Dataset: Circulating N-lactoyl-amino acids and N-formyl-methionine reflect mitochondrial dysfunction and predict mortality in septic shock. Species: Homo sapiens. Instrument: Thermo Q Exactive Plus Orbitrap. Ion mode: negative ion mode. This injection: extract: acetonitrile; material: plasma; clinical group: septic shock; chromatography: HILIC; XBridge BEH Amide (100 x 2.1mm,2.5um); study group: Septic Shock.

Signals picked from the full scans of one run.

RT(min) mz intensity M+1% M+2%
5.28 282.941 9.9e4 - -
5.28 171.103 6.9e4 - -
5.28 329.058 6.9e4 - -
5.30 101.061 8.7e5 - -
5.30 239.056 7.7e5 - -
5.30 334.042 4.0e5 - -
5.30 187.098 2.2e5 - -
5.30 166.002 1.4e5 - -
5.30 305.082 1.3e5 - -
5.30 266.071 1.1e5 - -
5.32 189.003 4.5e5 - -
5.32 312.059 1.9e5 - -
5.32 283.030 1.7e5 - -
5.32 377.095 1.6e5 - -
5.32 183.066 7.7e4 - -
5.34 322.083 8.6e5 - -
5.34 353.090 5.9e5 - -
5.34 191.020 5.8e5 - -
5.34 239.004 5.4e5 - -
5.34 328.104 4.1e5 - -
5.34 309.064 4.1e5 - -
5.34 359.048 3.0e5 - -
5.34 278.057 2.9e5 - -
5.34 419.067 2.7e5 - -
5.34 359.110 2.4e5 - -
5.34 425.088 1.8e5 - -
5.34 352.093 1.7e5 - -
5.34 194.906 1.5e5 - -
5.34 238.008 1.5e5 - -
5.34 334.993 1.4e5 - -
5.34 211.001 1.1e5 - -
5.34 397.116 1.0e5 - -
5.34 112.040 9.1e4 - -
5.34 281.249 5.4e4 - -
5.34 109.030 4.7e4 - -
5.34 153.031 4.4e4 - -
5.36 293.069 7.8e5 - -
5.36 155.002 6.1e5 - -
5.36 337.095 6.0e5 - -
5.36 160.062 3.8e5 - -
5.36 215.093 3.5e5 - -
5.36 219.052 3.5e5 - -
5.36 88.041 3.3e5 - -
5.36 264.055 3.3e5 - -
5.36 343.115 3.0e5 - -
5.36 359.099 2.1e5 - -
5.36 157.062 2.0e5 - -
5.36 130.008 1.5e5 - -
5.36 142.992 1.5e5 - -
5.36 415.184 1.1e5 - -
5.36 239.025 1.0e5 - -
5.36 206.067 7.9e4 - -
5.36 346.047 7.5e4 - -
5.36 113.036 5.6e4 - -
5.36 199.170 5.1e4 - -
5.38 185.082 5.1e5 - -
5.38 117.019 3.4e5 - -
5.38 180.034 2.5e5 - -
5.38 92.026 8.4e4 - -
5.40 590.995 6.5e5 20 20
5.40 146.082 4.4e5 - -
5.40 155.046 3.2e5 - -
5.40 132.067 3.0e5 - -
5.40 84.009 2.7e5 - -
5.40 94.981 2.0e5 - -
5.40 688.972 1.2e5 - -
5.40 123.009 7.1e4 - -
5.42 179.038 3.8e5 - -
5.42 247.023 1.9e5 - -
5.42 118.051 1.3e5 - -
5.42 215.104 1.2e5 - -
5.42 160.949 1.2e5 - -
5.42 628.951 1.1e5 - -
5.42 296.883 8.9e4 - -
5.42 394.859 7.6e4 - -
5.42 171.139 7.5e4 - -
5.42 254.891 7.5e4 - -
5.42 726.928 6.4e4 - -
5.44 337.055 5.6e5 - -
5.44 187.001 4.4e5 - -
5.44 156.979 3.7e5 - -
5.44 200.033 3.5e5 - -
5.44 343.075 2.8e5 - -
5.44 190.011 2.6e5 - -
5.44 233.007 2.4e5 - -
5.44 217.108 1.5e5 - -
5.44 168.991 1.3e5 - -
5.44 171.067 1.2e5 - -
5.44 201.017 1.2e5 - -
5.44 172.001 1.1e5 - -
5.44 244.114 1.1e5 - -
5.44 392.938 1.0e5 - -
5.44 217.012 1.0e5 - -
5.44 435.031 9.7e4 - -
5.44 283.054 9.1e4 - -
5.44 441.052 7.3e4 - -
5.44 265.075 6.4e4 - -
5.44 134.036 5.3e4 - -
5.46 157.058 8.9e5 - -
5.46 338.929 4.1e5 13 21
5.46 434.948 4.0e5 - -
5.46 238.994 3.6e5 - -
5.46 156.978 2.8e5 - -
5.46 277.033 2.4e5 - -
5.46 140.979 1.9e5 - -
5.46 532.925 1.8e5 - -
5.46 230.044 1.3e5 - -
5.46 127.077 8.8e4 - -
5.46 436.947 8.3e4 - -
5.46 352.727 7.9e4 - -
5.46 134.047 7.6e4 - -
5.46 214.049 7.3e4 - -
5.46 491.860 7.0e4 - -
5.46 353.169 6.3e4 - -
5.46 312.823 5.3e4 - -
5.48 336.971 5.8e5 13 14
5.48 454.919 4.2e5 - -
5.48 394.878 3.1e5 - -
5.48 354.925 2.9e5 - -
5.48 205.989 2.6e5 - -
5.48 492.855 2.5e5 - -
5.48 882.766 2.2e5 33 56
5.48 436.906 2.0e5 - -
5.48 173.082 1.8e5 - -
5.48 134.944 1.7e5 - -
5.48 171.006 1.1e5 - -
5.48 113.001 8.8e4 - -
5.48 296.919 8.0e4 - -
5.50 588.834 8.2e5 10 44
5.50 744.853 6.8e5 16 38
5.50 452.902 6.3e5 15 26
5.50 132.947 4.5e5 - -
5.50 784.788 4.5e5 26 70
5.50 604.866 4.2e5 15 48
5.50 141.974 4.1e5 - -
5.50 356.940 3.9e5 - -
5.50 433.907 3.5e5 - -
5.50 108.013 2.9e5 - -
5.50 143.970 2.8e5 - -
5.50 552.896 2.7e5 - -
5.50 237.953 2.5e5 - -
5.50 842.829 1.9e5 - -
5.50 240.952 1.6e5 - -
5.50 650.852 1.6e5 - -
5.50 290.089 1.4e5 - -
5.50 531.884 1.3e5 - -
5.50 650.875 1.2e5 - -
5.50 844.829 1.1e5 - -
5.50 435.905 1.1e5 - -
5.50 534.884 9.4e4 - -
5.50 258.964 9.1e4 - -
5.50 510.885 8.7e4 - -
5.50 353.160 7.3e4 - -
5.50 71.878 6.7e4 - -
5.50 592.832 6.5e4 - -
5.50 630.903 6.0e4 - -
5.50 199.038 5.3e4 - -
5.50 940.806 5.0e4 - -
5.50 88.238 4.9e4 - -
5.52 335.930 8.0e5 7 25
5.52 187.109 3.5e5 - -
5.52 260.065 3.1e5 - -
5.52 256.948 2.9e5 - -
5.52 552.877 2.4e5 - -
5.52 144.973 2.4e5 - -
5.52 680.913 2.2e5 - -
5.52 776.890 2.1e5 - -
5.52 219.038 1.7e5 - -
5.52 423.982 1.6e5 - -
5.52 675.903 1.6e5 - -
5.52 285.086 1.6e5 - -
5.52 144.067 1.4e5 - -
5.52 720.847 1.4e5 - -
5.52 980.741 1.3e5 - -
5.52 326.005 1.1e5 - -
5.52 257.055 1.1e5 - -
5.52 314.931 9.0e4 - -
5.52 840.754 7.1e4 - -
5.52 141.955 6.0e4 - -
5.52 102.038 5.9e4 - -
5.54 157.000 8.2e5 - -
5.54 215.044 8.0e5 - -
5.54 479.949 7.3e5 16 29
5.54 223.062 6.9e5 - -
5.54 283.995 6.4e5 - -
5.54 173.054 6.3e5 - -
5.54 342.971 6.2e5 - -
5.54 417.018 5.8e5 - -
5.54 408.034 5.7e5 - -
5.54 678.913 5.2e5 - -
5.54 440.948 5.0e5 - -
5.54 97.977 4.8e5 - -
5.54 582.934 4.5e5 - -
5.54 175.012 3.7e5 - -
5.54 514.995 3.5e5 - -
5.54 577.926 3.5e5 - -
5.54 156.967 3.5e5 - -
5.54 414.008 3.4e5 - -
5.54 157.013 3.3e5 - -
5.54 319.041 2.8e5 - -
